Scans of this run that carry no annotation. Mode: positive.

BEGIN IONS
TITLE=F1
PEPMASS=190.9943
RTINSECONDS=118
98.965 9
105.963 13
115.968 9
116.972 10
130.084 15
139.982 15
149.963 25
150.969 9
165.991 10
166.982 22
167.978 100
168.975 16
186.033 10
190.995 18
END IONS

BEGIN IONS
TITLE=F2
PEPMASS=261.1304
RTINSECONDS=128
134.888 35
143.992 32
162.013 60
176.008 36
196.921 32
202.114 24
203.039 72
219.994 26
222.043 35
226.898 22
227.791 30
237.927 33
251.038 44
261.134 100
END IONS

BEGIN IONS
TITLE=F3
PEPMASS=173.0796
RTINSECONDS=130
83.086 37
87.048 51
100.078 44
110.976 33
122.019 35
125.988 36
131.933 38
132.003 77
144.001 36
144.962 65
148.994 38
150.014 87
152.068 37
173.079 100
END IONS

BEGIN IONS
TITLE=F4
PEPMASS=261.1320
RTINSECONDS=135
101.950 54
144.013 32
160.979 33
162.008 75
163.001 77
178.935 51
190.952 32
197.150 34
203.005 36
203.031 46
220.033 34
221.052 39
239.033 30
261.130 100
END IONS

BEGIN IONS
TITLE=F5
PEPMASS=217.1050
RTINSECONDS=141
144.082 31
158.056 27
158.080 68
158.972 18
165.010 22
172.097 31
174.934 26
177.979 25
191.012 30
193.944 32
206.934 34
212.956 25
213.000 18
217.104 100
END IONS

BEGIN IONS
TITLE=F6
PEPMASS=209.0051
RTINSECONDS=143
84.958 25
87.039 18
110.972 20
121.975 22
132.965 22
143.960 14
144.957 14
162.986 16
166.995 21
167.016 12
167.975 23
168.028 11
185.986 100
186.983 13
END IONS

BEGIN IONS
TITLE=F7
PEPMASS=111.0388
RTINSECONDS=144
77.998 29
79.032 37
86.978 40
87.004 100
88.025 82
91.024 33
96.011 20
97.028 37
97.988 27
99.012 41
100.036 27
101.980 8
109.014 41
END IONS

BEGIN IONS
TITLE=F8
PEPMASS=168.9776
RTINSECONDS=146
106.979 40
109.083 100
116.970 44
126.953 47
126.959 59
127.001 47
129.010 37
139.983 51
140.000 92
144.001 44
144.961 70
148.049 81
151.040 64
166.964 76
END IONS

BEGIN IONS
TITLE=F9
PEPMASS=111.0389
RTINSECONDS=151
77.999 52
79.018 100
87.002 51
88.024 49
91.022 62
96.012 55
97.026 97
99.011 84
99.038 39
99.871 23
100.028 50
101.011 35
107.012 44
108.923 31
END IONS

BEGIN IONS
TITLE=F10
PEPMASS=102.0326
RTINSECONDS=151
79.016 49
84.956 8
88.021 100
88.088 4
91.022 9
97.029 44
100.031 11
END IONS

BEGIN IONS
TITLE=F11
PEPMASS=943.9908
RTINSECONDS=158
242.906 11
250.812 12
291.189 17
470.750 14
482.434 12
589.175 17
711.017 10
712.167 19
770.958 14
784.504 22
832.517 16
845.272 12
878.953 11
943.994 100
END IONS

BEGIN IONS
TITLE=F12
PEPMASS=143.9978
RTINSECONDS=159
84.959 100
97.097 35
98.969 37
122.019 24
125.985 30
126.950 50
133.983 23
END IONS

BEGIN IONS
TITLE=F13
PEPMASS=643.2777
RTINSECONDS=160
83.024 78
118.992 61
169.068 45
187.079 52
253.100 45
266.319 54
363.176 48
416.176 46
455.239 49
495.154 49
582.607 60
588.712 61
601.492 54
643.273 100
END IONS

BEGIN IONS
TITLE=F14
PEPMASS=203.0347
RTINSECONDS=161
81.919 56
140.994 61
142.063 78
143.999 62
144.106 42
144.991 51
159.944 54
159.972 55
162.013 69
163.000 53
177.979 53
179.119 64
180.018 100
198.137 49
END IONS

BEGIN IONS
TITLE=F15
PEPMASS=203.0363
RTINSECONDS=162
116.994 40
132.969 100
142.977 56
143.993 50
144.101 53
144.959 41
144.990 51
160.989 56
162.007 94
176.011 50
178.994 41
180.018 70
183.997 42
196.977 44
END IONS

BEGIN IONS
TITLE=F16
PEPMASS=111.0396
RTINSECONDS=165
79.016 100
87.004 21
87.076 23
88.022 82
97.028 60
99.012 50
100.010 29
106.035 58
108.020 63
108.975 27
END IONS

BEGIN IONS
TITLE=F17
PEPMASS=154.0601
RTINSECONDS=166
83.975 18
121.044 13
127.035 34
128.041 15
129.051 15
131.055 11
131.969 12
142.018 16
143.051 19
147.132 15
149.033 10
151.035 14
151.995 18
154.059 100
END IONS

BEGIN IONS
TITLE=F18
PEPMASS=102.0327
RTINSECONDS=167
75.939 7
79.016 48
84.957 23
88.022 100
91.024 26
97.028 23
END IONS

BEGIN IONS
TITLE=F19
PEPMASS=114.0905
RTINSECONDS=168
97.025 13
104.033 12
106.033 15
114.091 100
END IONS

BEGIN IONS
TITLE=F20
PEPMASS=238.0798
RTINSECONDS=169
87.041 21
141.053 28
151.040 20
152.019 21
152.102 19
157.068 22
160.919 20
187.049 18
197.047 22
197.983 26
207.976 23
221.019 26
234.953 27
238.079 100
END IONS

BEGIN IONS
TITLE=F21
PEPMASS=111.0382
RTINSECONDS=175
77.998 38
82.020 32
87.003 100
88.024 41
97.029 62
97.107 46
99.014 32
100.014 38
102.914 22
107.018 30
END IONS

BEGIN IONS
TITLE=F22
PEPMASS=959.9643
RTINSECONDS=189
241.073 38
406.851 34
494.764 31
507.148 38
584.613 36
660.593 34
731.637 34
776.687 26
792.737 33
806.827 27
843.560 26
863.395 37
866.710 32
959.964 100
END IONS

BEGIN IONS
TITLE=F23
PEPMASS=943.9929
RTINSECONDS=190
187.212 55
268.102 31
304.264 39
455.195 40
486.853 41
513.178 31
696.227 48
745.375 41
769.339 38
799.805 35
812.699 45
837.374 49
878.273 39
943.985 100
END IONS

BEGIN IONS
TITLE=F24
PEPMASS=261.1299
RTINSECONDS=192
143.991 27
149.035 26
162.010 41
163.001 22
180.019 32
203.033 33
204.041 40
204.970 25
221.042 22
224.050 23
239.807 37
243.116 29
252.916 22
261.133 100
END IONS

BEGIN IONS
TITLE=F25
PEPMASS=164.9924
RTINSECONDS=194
83.940 36
89.063 95
102.098 63
105.941 58
113.146 72
124.016 74
124.085 100
140.989 58
141.985 60
142.962 46
153.032 82
154.099 6
END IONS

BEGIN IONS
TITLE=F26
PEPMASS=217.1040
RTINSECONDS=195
84.963 22
161.992 3
174.960 25
175.099 22
176.991 33
179.031 12
191.018 26
194.939 15
217.104 100
END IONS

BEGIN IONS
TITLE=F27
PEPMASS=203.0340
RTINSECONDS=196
101.946 29
111.046 42
130.085 42
142.972 34
144.004 46
144.991 42
155.051 45
160.982 58
162.005 100
163.003 51
178.978 33
179.992 35
180.016 37
187.100 37
END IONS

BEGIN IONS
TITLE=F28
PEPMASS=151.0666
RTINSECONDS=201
78.994 49
85.110 6
92.953 77
105.024 53
116.970 66
128.011 53
131.971 68
132.002 57
132.997 52
138.051 77
140.058 62
147.078 100
151.069 61
END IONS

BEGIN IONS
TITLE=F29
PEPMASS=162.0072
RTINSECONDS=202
107.070 27
121.972 23
125.984 22
126.064 9
138.002 6
138.978 11
139.981 100
143.999 29
144.976 14
145.074 30
150.986 20
END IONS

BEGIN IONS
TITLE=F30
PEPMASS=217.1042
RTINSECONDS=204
84.956 37
112.967 43
116.981 34
127.895 4
136.928 18
159.065 19
173.103 33
175.964 37
181.985 38
186.109 31
192.930 31
194.947 50
215.062 30
217.107 100
END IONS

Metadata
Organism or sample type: Pan troglodytes
Mass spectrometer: maXis
Preparation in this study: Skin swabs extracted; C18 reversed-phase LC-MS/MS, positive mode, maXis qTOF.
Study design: Skin swabs from Hadza people and from chimpanzees, plus environmental items such as repellents, were profiled by untargeted LC-MS/MS. The design compares skin of different body sites and species against control blanks.
Sample: material: skin swab; method: C18 reversed-phase, positive mode, maXis
Title: Skin of the Hadza - C18-LC-MS/MS Positive Polarity
MassIVE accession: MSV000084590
